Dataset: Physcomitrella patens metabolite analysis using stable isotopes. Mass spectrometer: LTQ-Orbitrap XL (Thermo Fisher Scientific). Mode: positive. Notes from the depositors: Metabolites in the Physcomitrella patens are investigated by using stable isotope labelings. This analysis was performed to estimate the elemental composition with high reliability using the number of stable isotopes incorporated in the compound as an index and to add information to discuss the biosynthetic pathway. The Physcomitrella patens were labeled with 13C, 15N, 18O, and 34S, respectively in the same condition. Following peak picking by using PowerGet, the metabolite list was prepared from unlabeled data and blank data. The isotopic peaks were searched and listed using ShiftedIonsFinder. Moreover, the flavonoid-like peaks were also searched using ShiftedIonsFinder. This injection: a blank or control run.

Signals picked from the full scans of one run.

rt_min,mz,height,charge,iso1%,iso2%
49.24,444.296,5.4e3,-,-,-
49.24,479.305,4.5e3,-,-,-
49.29,741.196,9.8e3,-,-,-
49.29,528.426,7.9e3,-,-,-
49.29,500.322,5.8e3,-,-,-
49.29,516.317,5.2e3,-,-,-
49.29,596.452,4.5e3,-,-,-
49.29,790.532,4.3e3,-,-,-
49.29,296.243,4.0e3,-,-,-
49.33,442.353,7.9e3,-,-,-
49.33,716.552,6.0e3,-,-,-
49.37,590.390,1.9e4,-,-,-
49.37,403.163,5.3e3,-,-,-
49.37,416.265,5.2e3,-,-,-
49.37,815.215,4.2e3,-,-,-
49.41,435.388,7.7e3,-,-,-
49.41,510.401,7.3e3,-,-,-
49.41,650.375,3.8e3,-,-,-
49.46,472.400,6.9e3,-,-,-
49.46,686.620,4.3e3,-,-,-
49.50,458.348,5.0e3,-,-,-
49.50,416.301,4.6e3,-,-,-
49.54,667.177,1.1e4,-,-,-
49.54,672.526,8.0e3,-,-,-
49.54,415.390,7.7e3,-,-,-
49.54,408.369,6.9e3,-,-,-
49.54,267.268,6.1e3,-,-,-
49.54,390.285,6.0e3,-,-,-
49.54,720.490,5.7e3,-,-,-
49.54,468.442,5.1e3,-,-,-
49.54,584.525,5.0e3,-,-,-
49.54,542.478,4.9e3,-,-,-
49.54,668.386,4.5e3,-,-,-
49.54,674.448,4.3e3,-,-,-
49.54,686.556,4.1e3,-,-,-
49.59,518.369,6.8e3,-,-,-
49.59,430.280,4.6e3,-,-,-
49.59,596.452,4.3e3,-,-,-
49.63,228.232,9.2e3,-,-,-
49.63,422.348,7.0e3,-,-,-
49.67,703.519,7.5e3,-,-,-
49.72,394.259,1.1e4,-,-,-
49.72,436.342,4.5e3,-,-,-
49.76,514.323,7.3e3,-,-,-
49.76,603.430,6.4e3,-,-,-
49.76,624.360,5.6e3,-,-,-
49.76,738.625,5.5e3,-,-,-
49.76,646.417,5.2e3,-,-,-
49.76,452.337,5.2e3,-,-,-
49.76,582.349,4.8e3,-,-,-
49.76,574.359,4.8e3,-,-,-
49.76,502.302,4.1e3,-,-,-
49.80,628.500,1.1e4,-,-,-
49.80,364.342,6.4e3,-,-,-
49.80,562.468,6.0e3,-,-,-
49.80,531.445,4.7e3,-,-,-
49.80,650.448,4.3e3,-,-,-
49.84,662.448,5.9e3,-,-,-
49.84,492.390,5.7e3,-,-,-
49.84,746.578,4.3e3,-,-,-
49.84,792.511,4.2e3,-,-,-
49.89,310.311,9.2e3,-,-,-
49.89,464.301,6.8e3,-,-,-
49.89,636.484,6.3e3,-,-,-
49.89,482.251,5.7e3,-,-,-
49.89,483.300,5.3e3,-,-,-
49.89,631.461,4.8e3,-,-,-
49.89,350.217,4.6e3,-,-,-
49.89,580.333,4.4e3,-,-,-
49.93,478.258,9.7e3,-,-,-
49.93,560.380,9.2e3,-,-,-
49.93,760.521,9.2e3,-,-,-
49.93,538.359,8.4e3,-,-,-
49.93,430.353,7.4e3,-,-,-
49.93,676.500,7.3e3,-,-,-
49.93,512.416,6.2e3,-,-,-
49.93,430.280,5.8e3,-,-,-
49.93,641.572,4.8e3,-,-,-
49.97,462.394,1.4e4,-,-,-
49.97,328.285,1.3e4,-,-,-
49.97,672.541,6.8e3,-,-,-
49.97,198.127,6.5e3,-,-,-
49.97,530.369,6.4e3,-,-,-
49.97,428.374,6.2e3,-,-,-
49.97,1248.379,5.9e3,-,-,-
49.97,634.489,5.5e3,-,-,-
49.97,686.557,5.2e3,-,-,-
50.02,358.295,1.6e4,-,-,-
50.02,584.474,1.5e4,-,-,-
50.02,403.353,1.0e4,-,-,-
50.02,630.370,6.6e3,-,-,-
50.02,654.406,6.6e3,-,-,-
50.02,634.416,5.7e3,-,-,-
50.02,558.349,5.5e3,-,-,-
50.02,606.458,5.3e3,-,-,-
50.06,498.328,5.7e3,-,-,-
50.06,514.495,4.7e3,-,-,-
50.10,659.493,9.2e3,-,-,-
50.14,631.461,6.3e3,-,-,-
50.14,667.607,5.8e3,-,-,-
